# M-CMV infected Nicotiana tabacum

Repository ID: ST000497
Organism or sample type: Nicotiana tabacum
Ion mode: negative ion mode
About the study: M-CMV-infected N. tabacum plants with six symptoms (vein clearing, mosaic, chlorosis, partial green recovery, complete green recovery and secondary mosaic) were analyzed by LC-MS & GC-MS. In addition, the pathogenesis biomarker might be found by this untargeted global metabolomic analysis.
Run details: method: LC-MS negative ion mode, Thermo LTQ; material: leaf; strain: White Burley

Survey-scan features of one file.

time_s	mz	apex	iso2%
252	372.9	1.3e3	-
252	802.5	1.1e3	-
252	965.5	1.0e3	-
252	258.8	8.9e2	-
252	111.3	4.3e3	-
252	831.4	1.3e3	-
252	585.2	1.2e3	-
252	943.5	1.0e3	-
253	803.4	4.7e3	-
253	561.2	9.7e2	-
253	480.5	9.5e2	-
253	280.5	9.2e2	-
253	203.0	2.6e3	-
253	427.4	2.2e3	-
253	825.4	1.4e3	-
253	264.8	1.2e3	-
253	428.5	1.1e3	-
253	490.5	9.8e2	-
254	321.2	4.9e3	-
254	833.4	2.1e3	-
254	447.4	1.2e3	-
254	376.3	1.4e3	-
254	334.4	1.3e3	-
254	440.3	8.2e2	-
255	819.4	2.9e3	-
255	645.2	2.7e3	-
255	644.4	1.6e3	-
255	252.9	1.5e3	-
255	333.3	1.4e3	-
255	801.3	1.0e3	-
255	617.5	9.1e2	-
255	223.1	4.8e3	-
255	403.3	2.5e3	-
255	603.3	2.5e3	-
255	425.1	1.8e3	-
255	301.2	1.1e3	-
255	799.2	1.1e3	-
255	404.7	1.1e3	-
255	507.3	9.1e2	-
256	236.2	1.4e3	-
256	378.9	1.0e3	-
256	347.3	9.4e2	-
256	352.5	8.2e2	-
256	173.1	4.8e3	-
256	356.4	1.7e3	-
256	531.3	1.6e3	-
256	293.0	1.3e3	-
256	195.0	1.3e3	-
256	349.3	1.2e3	-
256	450.3	1.1e3	-
256	357.3	1.1e3	-
256	499.2	1.0e3	-
256	543.3	1.0e3	-
256	317.3	9.5e2	-
257	326.3	1.2e3	-
257	834.5	1.1e3	-
257	415.3	1.0e3	-
257	410.3	9.4e2	-
257	762.6	9.3e2	-
257	690.7	9.0e2	-
257	551.0	3.4e3	18
257	312.4	1.7e3	-
257	413.2	1.4e3	-
257	351.3	1.3e3	-
257	532.5	1.1e3	-
257	381.0	8.2e2	-
258	618.4	2.4e3	-
258	961.5	1.7e3	-
258	215.1	1.6e3	-
258	346.3	1.5e3	-
258	501.3	1.1e3	-
258	335.3	1.1e3	-
258	510.7	9.6e2	-
258	418.7	8.5e2	-
258	399.2	1.5e3	-
258	484.9	1.4e3	-
259	967.2	4.2e3	29
259	451.4	3.8e3	-
259	321.2	3.1e3	-
259	250.9	2.4e3	-
259	178.2	1.8e3	-
259	456.5	1.1e3	-
259	395.1	1.0e3	-
259	495.4	9.3e2	-
260	343.3	1.1e3	-
260	438.9	1.1e3	-
260	559.4	8.6e2	-
260	715.2	2.3e3	-
260	805.5	1.9e3	-
260	324.4	1.8e3	-
260	320.6	1.2e3	-
260	761.6	8.3e2	-
261	470.3	4.0e3	-
261	660.3	3.4e3	-
261	382.9	2.4e3	-
261	86.1	2.3e3	-
261	536.5	1.1e3	-
261	338.3	1.0e3	-
261	662.4	9.8e2	-
261	206.1	9.6e2	-
